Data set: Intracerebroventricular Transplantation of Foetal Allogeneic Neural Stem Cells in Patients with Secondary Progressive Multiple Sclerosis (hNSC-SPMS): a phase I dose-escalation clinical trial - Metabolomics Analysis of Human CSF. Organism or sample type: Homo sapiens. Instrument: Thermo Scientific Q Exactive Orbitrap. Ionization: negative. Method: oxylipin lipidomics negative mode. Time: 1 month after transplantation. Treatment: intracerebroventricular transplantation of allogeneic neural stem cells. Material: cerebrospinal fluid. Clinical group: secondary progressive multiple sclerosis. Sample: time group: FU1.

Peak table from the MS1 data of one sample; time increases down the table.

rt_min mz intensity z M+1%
4.49 379.156 2.3e5 - -
4.50 523.062 1.9e5 1 42
4.50 431.032 1.2e5 - -
4.50 388.286 7.9e4 - -
4.50 729.480 5.3e4 - -
4.50 613.338 5.2e4 - -
4.50 489.002 4.0e4 - -
4.50 313.238 6.4e4 - -
4.50 463.234 6.2e4 - -
4.50 493.071 4.9e4 - -
4.50 594.123 4.0e4 - -
4.50 207.087 2.9e4 - -
4.50 169.097 2.9e4 - -
4.50 161.893 2.7e4 - -
4.50 223.375 2.5e4 - -
4.50 154.050 2.3e4 - -
4.51 103.039 1.4e5 - -
4.51 451.023 7.7e4 - -
4.51 215.009 4.4e4 - -
4.51 149.071 3.8e4 - -
4.51 216.124 2.7e4 - -
4.51 433.030 2.4e4 - -
4.51 447.064 2.5e5 1 39
4.51 421.227 1.3e5 1 32
4.51 582.141 6.9e4 - -
4.51 164.821 6.3e4 - -
4.51 441.252 5.9e4 1 32
4.51 255.196 3.9e4 - -
4.51 485.278 3.8e4 - -
4.51 479.018 3.4e4 - -
4.51 434.103 2.7e4 - -
4.51 256.236 2.5e4 - -
4.51 105.044 2.4e4 - -
4.51 360.973 2.1e4 - -
4.51 538.315 2.0e4 - -
4.52 397.226 1.2e5 1 28
4.52 409.022 9.5e4 - -
4.52 423.044 5.9e4 - -
4.52 463.077 4.8e4 - -
4.52 411.019 4.7e4 - -
4.52 314.168 2.9e4 - -
4.52 192.928 2.4e4 - -
4.52 549.060 2.2e4 - -
4.52 465.110 3.2e4 - -
4.52 595.121 2.1e4 - -
4.53 730.179 3.8e4 - -
4.53 133.040 2.3e4 - -
4.53 269.151 2.1e4 - -
4.54 109.039 7.6e4 - -
4.54 345.132 6.2e4 - -
4.54 327.094 3.3e4 - -
4.54 289.937 3.0e4 - -
4.54 499.072 2.4e4 - -
4.54 619.289 2.2e4 - -
4.54 315.254 2.0e4 - -
4.55 341.270 6.0e4 - -
4.55 525.040 4.8e4 - -
4.55 182.081 3.0e4 - -
4.55 142.050 2.7e4 - -
4.55 156.066 2.5e4 - -
4.55 789.423 2.4e4 1 69
4.55 612.331 3.4e4 - -
4.56 157.097 2.7e4 - -
4.56 242.943 2.2e4 - -
4.56 229.181 2.0e4 - -
4.57 485.020 3.0e4 - -
4.57 128.034 2.9e4 - -
4.57 564.331 2.6e4 - -
4.57 164.895 2.5e4 - -
4.57 127.086 2.4e4 - -
4.57 132.922 2.3e4 - -
4.57 407.257 1.6e5 1 27
4.57 116.920 3.0e4 - -
4.57 179.056 2.8e4 - -
4.57 405.035 2.6e4 - -
4.57 153.066 2.1e4 - -
4.58 156.894 3.5e4 - -
4.58 164.821 2.0e4 - -
4.59 409.273 9.2e4 1 24
4.59 523.062 5.8e4 1 52
4.59 165.261 5.0e4 - -
4.60 305.176 1.9e5 1 23
4.60 583.433 3.5e4 - -
4.60 503.286 2.9e4 - -
4.60 222.682 2.4e4 - -
4.60 144.044 2.3e4 - -
4.61 307.047 4.3e4 - -
4.61 233.028 3.5e4 - -
4.61 153.102 2.6e4 - -
4.61 373.163 2.3e4 - -
4.61 201.113 2.1e4 - -
4.61 407.145 1.5e5 1 23
4.61 300.043 9.9e4 - -
4.61 224.032 8.9e4 - -
4.61 588.331 7.8e4 1 33
4.61 159.893 3.8e4 - -
4.61 301.040 3.6e4 - -
4.61 166.086 3.5e4 - -
4.61 424.075 3.3e4 - -
4.61 291.016 2.3e4 - -
4.62 243.196 9.2e4 1 18
4.62 316.057 7.2e4 - -
4.62 317.054 5.3e4 - -
4.62 524.278 3.3e4 - -
4.62 365.035 2.3e4 - -
4.62 199.170 2.3e4 - -
4.62 297.582 2.2e4 - -
4.63 425.071 4.9e4 1 28
4.63 479.017 4.9e4 1 40
4.63 133.049 2.6e4 - -
4.63 159.009 2.1e4 - -
4.64 645.066 2.7e5 1 53
4.64 667.048 1.4e5 1 52
4.64 418.959 1.2e5 1 45
4.64 689.093 6.8e4 1 48
4.64 576.997 6.1e4 1 38
4.64 759.044 6.1e4 1 63
4.64 713.053 3.5e4 1 51
4.64 164.082 3.2e4 - -
4.64 683.093 2.9e4 1 53
4.65 205.159 8.4e4 - -
4.65 581.050 4.9e4 1 45
4.65 662.056 3.3e4 1 57
4.65 249.978 2.9e4 - -
4.65 735.036 2.2e4 - -
4.65 569.068 2.2e4 1 54
4.65 323.190 8.0e4 - -
4.66 335.190 2.6e5 1 18
4.67 564.331 1.6e5 1 30
4.67 537.114 6.2e4 1 44
4.67 403.092 6.1e4 1 30
4.67 379.189 4.5e4 - -
4.67 248.960 4.2e4 - -
4.67 160.892 3.9e4 - -
4.67 499.072 3.7e4 1 35
4.67 449.098 3.5e4 - -
4.67 632.319 2.5e4 - -
4.67 227.201 2.3e4 - -
4.67 283.994 2.3e4 - -
4.67 403.177 2.2e4 - -
4.67 447.082 2.1e4 - -
4.67 583.119 3.0e5 1 53
4.67 241.039 2.5e5 - -
4.67 573.091 1.6e5 1 47
4.67 297.244 1.1e5 - -
4.67 627.146 4.1e4 1 42
4.67 242.038 2.9e4 - -
4.67 243.036 2.1e4 - -
4.67 149.096 2.1e4 - -
4.68 399.275 3.2e4 - -
4.69 505.052 7.5e4 - -
4.69 527.021 6.1e4 1 43
4.69 165.261 3.6e4 - -
4.69 223.376 2.3e4 - -
4.70 495.049 3.1e5 1 37
4.70 299.259 2.0e5 1 21
4.70 449.043 1.1e5 1 35
4.70 485.020 6.1e4 1 29
4.70 383.143 4.2e4 - -
4.70 367.245 2.8e4 - -
4.70 328.184 2.6e4 - -
4.70 164.821 2.2e4 - -
4.71 162.893 5.4e4 - -
4.71 259.119 4.9e4 - -
4.72 393.172 2.1e5 1 21
4.72 493.070 1.7e5 1 33
4.72 450.062 5.0e4 - -
4.72 389.041 3.9e4 1 30
4.72 483.041 3.7e4 - -
4.72 461.159 2.9e4 - -
4.72 327.254 2.8e4 - -
4.73 653.302 4.3e4 1 32
4.73 367.216 4.1e4 - -
4.73 361.167 3.4e4 - -
4.73 379.268 2.0e4 - -
4.74 499.072 4.4e4 1 34
4.74 509.100 3.0e4 - -
4.75 115.919 2.2e5 - -
4.75 333.138 3.7e4 - -
4.76 379.143 2.4e4 - -
4.76 451.023 2.3e4 - -
4.76 295.032 2.0e4 - -
4.77 271.228 9.9e4 1 15
4.77 434.991 3.1e4 - -
4.78 659.118 1.9e5 1 47
4.78 525.041 9.4e4 - -
4.78 649.089 5.6e4 1 59
4.78 595.101 3.2e4 1 45
4.78 340.203 3.1e4 - -
4.78 571.047 2.7e4 - -
4.78 376.042 2.5e4 - -
4.78 527.039 2.3e4 - -
4.78 613.113 2.3e4 - -
4.79 567.438 3.1e5 1 33
4.79 417.071 3.5e4 - -
4.79 505.018 3.0e4 - -
4.79 522.083 2.7e4 - -
4.79 316.948 2.6e4 - -
4.79 479.108 2.4e4 - -
4.79 313.042 3.1e5 - -
4.79 407.086 2.3e5 1 23
4.79 493.124 2.0e5 1 32
4.79 685.116 1.3e5 1 67
4.79 339.291 8.4e4 - -
4.79 477.075 7.3e4 - -
4.79 403.938 6.7e4 - -
4.79 443.063 6.7e4 - -
4.79 471.080 5.6e4 - -
4.79 298.247 2.3e4 - -
4.80 314.042 7.3e4 - -
4.80 333.049 6.1e4 - -
4.80 378.276 5.2e4 - -
4.80 315.039 4.0e4 - -
4.80 388.098 3.0e4 - -
4.81 527.020 2.1e5 - -
4.81 226.007 1.6e5 - -
4.82 613.076 2.6e5 - -
4.82 118.961 2.2e5 - -
4.82 551.147 2.2e5 - -
4.82 164.821 2.1e5 - -
4.82 552.149 2.1e5 - -
4.82 207.087 1.8e5 - -
4.82 431.033 1.6e5 - -
4.82 133.985 1.2e5 - -
4.82 299.051 1.2e5 - -
4.82 222.316 1.1e5 - -
4.82 511.234 1.0e5 - -
4.83 165.263 3.1e5 - -
4.83 221.048 2.6e5 - -
4.83 223.677 2.4e5 - -
4.83 224.674 2.3e5 - -
4.83 239.670 2.2e5 - -
4.83 169.034 1.8e5 - -
4.83 284.085 1.7e5 - -
4.83 240.665 1.6e5 - -
4.83 147.029 1.4e5 - -
4.83 243.035 1.4e5 - -
4.83 540.331 1.3e5 - -
4.83 358.993 1.2e5 - -
4.83 307.035 1.1e5 - -
4.83 154.086 9.3e4 - -
4.83 433.011 8.9e4 - -
4.83 168.019 7.3e4 - -
4.83 132.975 6.6e4 - -
4.83 242.038 2.2e5 - -
4.83 137.026 1.8e5 - -
4.84 282.995 2.1e5 - -
4.84 503.067 1.8e5 - -
4.84 422.191 1.8e5 - -
4.84 377.039 2.3e5 - -
4.84 553.127 2.2e5 - -
4.84 271.013 1.8e5 - -
4.84 347.011 1.5e5 - -
4.84 140.070 8.9e4 - -
4.85 554.127 1.5e5 - -
4.85 555.125 1.1e5 - -
4.85 443.349 5.1e4 - -
4.86 222.937 1.2e5 - -
4.86 238.957 7.3e4 - -
4.86 106.040 6.6e4 - -
4.86 257.175 5.2e4 - -
4.86 359.084 4.9e4 - -
4.86 506.051 4.0e4 - -
4.86 128.034 3.9e4 - -
4.86 613.076 1.6e5 1 42
4.86 659.028 8.5e4 - -
4.86 437.079 6.1e4 - -
4.86 159.102 3.8e4 - -
4.86 316.075 3.5e4 - -
4.86 114.933 3.3e4 - -
4.87 315.058 2.2e5 - -
4.87 300.043 1.3e5 - -
4.87 661.025 6.7e4 - -
4.87 171.102 6.0e4 - -
4.87 595.121 4.4e4 - -
4.87 199.133 4.1e4 - -
4.87 477.129 4.1e4 - -
4.87 102.955 3.4e4 - -
4.87 127.037 3.4e4 - -
4.87 423.074 1.5e5 1 36
4.87 299.259 1.2e5 - -
4.87 301.023 1.0e5 - -
4.87 505.051 9.6e4 - -
4.87 436.082 8.9e4 - -
4.87 656.160 8.7e4 1 60
4.87 659.082 4.8e4 - -
4.87 445.317 4.6e4 - -
4.87 316.057 3.7e4 - -
4.87 144.044 3.1e4 - -
4.88 593.122 6.6e4 - -
4.88 105.044 2.3e4 - -
4.88 164.895 2.2e4 - -
4.89 300.025 1.3e5 - -
4.89 463.234 5.8e4 - -
4.89 653.301 4.8e4 - -
4.89 730.179 4.5e4 - -
4.89 429.297 4.4e4 - -
4.89 249.149 4.4e4 - -
4.89 586.988 3.5e4 - -
4.89 132.056 2.4e4 - -
4.89 183.077 2.2e4 - -
4.89 195.113 2.1e4 - -
4.89 227.004 1.2e5 - -
4.89 137.026 7.2e4 - -
4.89 483.041 7.1e4 1 43
4.89 218.982 4.4e4 - -
4.89 226.011 3.5e4 - -
4.89 451.059 3.3e4 - -
4.90 553.147 2.3e4 - -
4.90 130.040 9.0e4 - -
4.90 509.065 3.1e4 - -
4.90 257.212 2.7e4 - -
4.90 158.892 2.7e4 - -
4.90 569.068 2.0e4 - -
4.91 115.039 6.2e4 - -
4.91 185.118 4.5e4 - -
4.91 178.098 4.1e4 - -
4.91 411.158 3.9e4 - -
4.91 149.071 3.6e4 - -
4.91 215.009 3.4e4 - -
4.91 241.181 3.1e4 - -
4.91 215.092 2.5e4 - -
4.91 597.081 2.1e5 1 49
4.91 337.206 1.3e5 1 18
4.91 162.892 6.5e4 - -
4.91 159.893 4.2e4 - -
4.91 125.071 2.9e4 - -
4.91 199.097 2.4e4 - -
4.91 173.030 2.1e4 - -
4.91 231.931 2.0e4 - -
4.92 369.301 5.7e4 1 27
4.92 153.102 2.9e4 - -
4.92 520.385 2.6e4 - -
4.93 566.346 7.6e4 1 24
4.93 151.050 4.3e4 - -
4.93 164.082 3.2e4 - -
4.93 107.024 2.8e4 - -
4.93 134.035 2.5e4 - -
4.93 156.894 3.9e4 - -
4.93 445.317 3.8e4 - -
4.93 181.097 2.9e4 - -
4.94 480.309 4.5e4 1 28
4.94 467.123 3.9e4 1 45
4.94 530.302 2.9e4 - -
4.94 503.067 2.9e4 - -
4.94 509.100 2.9e5 1 40
4.94 301.006 2.6e5 - -
4.94 499.072 2.6e5 1 45
4.94 419.051 2.1e5 1 27
4.94 441.033 1.5e5 1 37
4.94 343.053 1.4e5 - -
4.94 553.127 1.2e5 1 40
4.94 377.038 5.6e4 - -
4.94 608.318 5.6e4 - -
4.94 271.013 5.4e4 - -
4.94 491.090 4.1e4 1 36
4.94 347.011 3.8e4 - -
4.94 567.142 3.0e4 - -
4.94 337.215 2.8e4 - -
4.94 392.074 2.3e4 - -
4.94 689.092 2.1e4 - -
4.95 645.066 2.2e5 1 57
4.95 228.966 1.2e5 - -
4.95 347.244 9.8e4 1 24
4.95 509.008 6.9e4 1 45
4.95 635.037 6.2e4 - -
4.95 302.005 5.0e4 - -
4.95 636.037 4.2e4 - -
4.95 637.034 4.0e4 - -
4.95 667.048 3.6e4 - -
4.95 303.003 3.4e4 - -
4.95 418.959 3.1e4 - -
4.95 713.053 2.6e4 - -
4.95 127.086 2.3e4 - -
4.95 165.066 2.2e4 - -
4.95 551.112 2.0e4 - -
4.96 407.187 1.1e5 1 23
4.96 397.158 2.8e4 - -
4.96 409.136 2.2e4 - -
4.96 163.087 2.2e4 - -
4.96 583.029 6.8e4 1 47
4.96 585.448 3.3e4 - -
4.96 341.270 2.8e4 - -
4.96 289.937 2.6e4 - -
4.96 303.989 2.2e4 - -
4.96 151.087 2.0e4 - -
4.97 567.438 3.1e5 1 37
4.97 223.375 7.8e4 - -
4.97 635.426 4.6e4 1 35
4.97 173.081 3.1e4 - -
4.97 537.096 2.3e4 - -
4.97 269.212 1.2e5 1 20
4.97 222.679 6.4e4 - -
4.97 238.672 4.4e4 - -
4.97 647.108 3.3e4 1 66
4.97 627.496 2.4e4 - -
4.97 423.193 2.1e4 - -
4.99 307.195 5.0e4 - -
4.99 123.055 4.4e4 - -
4.99 149.198 2.2e4 - -
